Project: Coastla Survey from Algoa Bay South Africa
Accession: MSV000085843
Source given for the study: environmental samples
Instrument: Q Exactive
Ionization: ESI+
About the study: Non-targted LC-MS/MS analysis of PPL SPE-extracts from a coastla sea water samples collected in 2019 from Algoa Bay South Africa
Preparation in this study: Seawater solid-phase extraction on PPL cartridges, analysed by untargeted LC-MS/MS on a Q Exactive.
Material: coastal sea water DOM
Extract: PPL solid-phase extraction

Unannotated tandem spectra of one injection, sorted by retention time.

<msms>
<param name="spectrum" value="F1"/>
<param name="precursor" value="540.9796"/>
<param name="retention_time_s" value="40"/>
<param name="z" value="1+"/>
<mz_array>80.948 82.946 96.922 104.009 104.993 135.003 146.018 165.001 198.862 203.053 222.960 224.956 226.068 244.079 347.095 365.106 367.110 391.108 423.063 425.061 429.148 445.032 483.189 509.148</mz_array>
<intensity_array>17 7 2 3 2 2 1 3 2 8 2 1 1 1 1 100 3 1 3 2 5 2 2 3</intensity_array>
</msms>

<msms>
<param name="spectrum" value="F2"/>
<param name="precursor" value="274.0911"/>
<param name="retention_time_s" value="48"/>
<mz_array>77.057 87.977 90.977 115.907 140.068 150.933 153.052 157.047 158.044 171.063 175.120 176.864 186.991 187.037 187.058 190.144 193.124 204.934 214.987 228.081 232.137 232.927 239.129 274.092</mz_array>
<intensity_array>2 8 6 2 65 2 100 11 3 77 5 3 13 36 11 5 3 2 8 17 4 6 2 43</intensity_array>
</msms>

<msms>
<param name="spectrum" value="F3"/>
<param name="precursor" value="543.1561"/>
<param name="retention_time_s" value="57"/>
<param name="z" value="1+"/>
<mz_array>159.028 160.033 174.039 175.002 175.043 275.075 290.086 291.065 291.094</mz_array>
<intensity_array>100 1 31 2 9 18 11 13 4</intensity_array>
</msms>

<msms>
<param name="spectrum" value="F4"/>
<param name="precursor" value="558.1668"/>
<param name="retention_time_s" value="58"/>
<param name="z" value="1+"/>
<mz_array>137.046 159.028 174.039 175.043 190.013 290.086 291.092 306.056 306.082</mz_array>
<intensity_array>1 8 100 12 1 41 12 2 4</intensity_array>
</msms>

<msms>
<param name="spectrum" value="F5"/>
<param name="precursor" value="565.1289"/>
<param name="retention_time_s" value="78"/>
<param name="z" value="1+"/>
<mz_array>80.949 87.978 113.022 182.126 222.074 265.080 287.062 323.036 481.390 557.723</mz_array>
<intensity_array>100 9 1 1 2 15 85 7 1 1</intensity_array>
</msms>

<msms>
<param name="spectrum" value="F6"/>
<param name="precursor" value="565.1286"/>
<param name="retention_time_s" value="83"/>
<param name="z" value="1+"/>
<mz_array>80.949 87.978 222.075 265.080 287.061 323.038 381.012</mz_array>
<intensity_array>100 10 1 15 81 7 1</intensity_array>
</msms>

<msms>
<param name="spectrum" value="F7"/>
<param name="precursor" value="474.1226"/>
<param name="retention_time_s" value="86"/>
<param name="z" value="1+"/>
<mz_array>87.978 120.081 210.050 222.074 287.061 316.219 358.075 368.768 471.982 474.121</mz_array>
<intensity_array>44 3 55 6 100 3 4 2 2 12</intensity_array>
</msms>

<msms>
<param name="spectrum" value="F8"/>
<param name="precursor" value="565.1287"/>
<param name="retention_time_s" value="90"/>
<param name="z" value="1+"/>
<mz_array>80.948 87.978 88.935 135.009 265.079 287.062 323.039</mz_array>
<intensity_array>100 13 1 1 14 78 8</intensity_array>
</msms>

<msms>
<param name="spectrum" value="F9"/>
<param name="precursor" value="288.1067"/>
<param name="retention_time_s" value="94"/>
<mz_array>86.097 87.978 112.077 129.086 171.116 172.060 175.107 175.119 185.165 206.070 213.159 247.104 271.177 288.106</mz_array>
<intensity_array>100 9 3 2 2 2 19 3 61 2 18 7 2 46</intensity_array>
</msms>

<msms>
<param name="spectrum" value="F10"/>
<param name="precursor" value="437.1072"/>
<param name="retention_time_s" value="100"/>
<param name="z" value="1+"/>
<mz_array>110.872 152.898 163.034 178.960 197.011 215.021 220.971 220.992 234.987 237.003 261.003 279.013 319.045 325.368 337.055 379.065 437.108</mz_array>
<intensity_array>2 2 56 22 6 10 68 3 2 3 4 56 5 2 100 4 11</intensity_array>
</msms>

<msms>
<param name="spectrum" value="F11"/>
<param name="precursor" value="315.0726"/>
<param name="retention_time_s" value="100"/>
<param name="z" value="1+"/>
<mz_array>96.958 133.102 134.048 135.080 138.968 154.999 169.015 176.908 189.092 191.926 195.118 197.010 197.131 199.112 215.020 233.031 238.037 239.021 241.159 247.104 251.146 255.052 255.139 257.032 269.155 297.062 297.149 315.075</mz_array>
<intensity_array>11 1 1 1 3 9 2 1 2 1 2 73 1 1 100 3 2 1 2 2 1 9 2 1 2 4 3 8</intensity_array>
</msms>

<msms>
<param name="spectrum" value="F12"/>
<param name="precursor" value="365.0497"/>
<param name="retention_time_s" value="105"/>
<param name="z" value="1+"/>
<mz_array>76.004 129.102 163.034 164.945 178.961 185.042 197.010 203.053 206.955 215.020 220.971 223.108 246.987 264.997 278.983 279.012 297.065 301.180 320.898 337.056 357.179 365.054</mz_array>
<intensity_array>2 4 100 9 8 2 13 11 31 19 33 2 6 73 3 15 3 3 2 7 2 4</intensity_array>
</msms>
